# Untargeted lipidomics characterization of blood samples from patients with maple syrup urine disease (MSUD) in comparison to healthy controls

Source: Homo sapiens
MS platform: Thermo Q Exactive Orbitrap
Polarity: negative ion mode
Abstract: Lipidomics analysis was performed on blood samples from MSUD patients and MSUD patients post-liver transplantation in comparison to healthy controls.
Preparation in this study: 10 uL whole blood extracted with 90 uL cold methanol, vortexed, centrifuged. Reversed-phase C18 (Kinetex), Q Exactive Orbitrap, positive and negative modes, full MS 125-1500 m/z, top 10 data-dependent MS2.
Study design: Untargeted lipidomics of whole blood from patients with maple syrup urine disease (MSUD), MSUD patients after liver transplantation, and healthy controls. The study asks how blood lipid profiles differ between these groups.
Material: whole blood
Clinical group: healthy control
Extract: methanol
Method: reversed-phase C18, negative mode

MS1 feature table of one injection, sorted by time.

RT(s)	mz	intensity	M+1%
268	214.1526	1.8e4	-
268	850.6652	1.6e4	-
268	651.5206	1.5e4	-
268	285.0982	1.5e4	-
268	595.5426	2.1e4	-
268	371.1713	1.4e4	-
268	245.0666	1.2e4	-
269	1405.9480	2.5e4	-
269	746.9866	2.1e4	-
269	555.2204	1.9e4	-
269	695.4134	1.6e4	-
269	195.1020	1.5e4	-
269	820.5598	1.5e4	-
270	846.6791	1.6e4	-
270	792.5772	1.6e4	-
270	623.5738	2.2e4	-
270	253.1447	2.0e4	-
271	396.1463	1.4e5	13
271	410.1621	1.3e5	-
271	403.0004	1.0e5	-
271	424.1777	8.5e4	-
271	649.0100	4.1e4	-
271	385.1400	3.8e4	-
271	582.9807	3.5e4	-
271	500.9778	3.3e4	-
271	536.3812	3.1e4	-
271	633.0357	3.0e4	-
271	731.0132	2.6e4	-
271	673.3582	2.3e4	-
271	637.3604	2.0e4	-
271	363.2520	1.9e4	-
271	134.8637	1.8e4	-
271	208.0151	1.6e4	-
271	764.5570	1.6e4	-
271	299.0990	1.5e4	-
271	198.1129	1.4e4	-
271	329.1244	1.4e4	-
271	485.0035	6.9e4	-
271	551.0327	4.3e4	-
271	342.1995	3.7e4	-
271	664.9838	3.0e4	-
271	409.1460	2.3e4	-
271	429.2859	2.1e4	-
271	388.0300	2.0e4	-
271	339.2213	2.0e4	-
271	231.1236	1.8e4	-
271	282.1714	1.7e4	-
271	389.1819	1.7e4	-
271	283.1918	1.6e4	-
271	737.5378	1.6e4	-
271	315.1090	1.5e4	-
271	138.0184	1.5e4	-
272	681.5313	2.0e4	-
272	303.1451	1.8e4	-
272	209.1179	1.4e4	-
272	519.1494	1.6e4	-
272	373.1869	1.9e4	-
272	219.9773	1.8e4	-
272	283.2282	1.4e4	-
272	179.0554	1.3e4	-
272	398.1620	1.3e4	-
272	265.9471	1.3e4	-
273	515.3897	1.7e4	-
273	141.0908	1.4e4	-
273	875.7138	1.3e4	-
274	161.9126	1.6e4	-
274	172.1415	1.5e4	-
274	709.4295	1.4e4	-
275	285.1710	1.2e4	-
275	271.1917	1.5e4	-
275	270.2157	1.4e4	-
275	203.0556	1.4e4	-
276	243.8992	1.3e5	-
276	407.1874	1.0e5	-
276	382.1308	4.6e4	-
276	379.1563	4.0e4	-
276	255.2467	3.1e4	-
276	311.1877	2.8e4	-
276	443.3014	1.8e4	-
276	283.2807	1.8e4	-
276	245.0666	1.6e4	-
276	869.6752	1.6e4	-
276	613.3959	1.5e4	-
276	127.0387	1.5e4	-
276	422.2068	1.4e4	-
276	459.2258	1.4e4	-
276	313.1298	1.9e4	-
276	299.1138	1.7e4	-
276	214.1889	1.6e4	-
276	339.2172	1.5e4	-
276	247.0823	1.5e4	-
276	297.1706	1.4e4	-
276	846.6796	1.7e4	-
276	811.5319	1.6e4	-
276	299.1868	1.5e4	-
276	387.2027	1.4e4	-
276	251.0958	1.2e4	-
277	313.1917	2.1e4	-
277	842.5909	1.8e4	-
277	282.1714	1.5e4	-
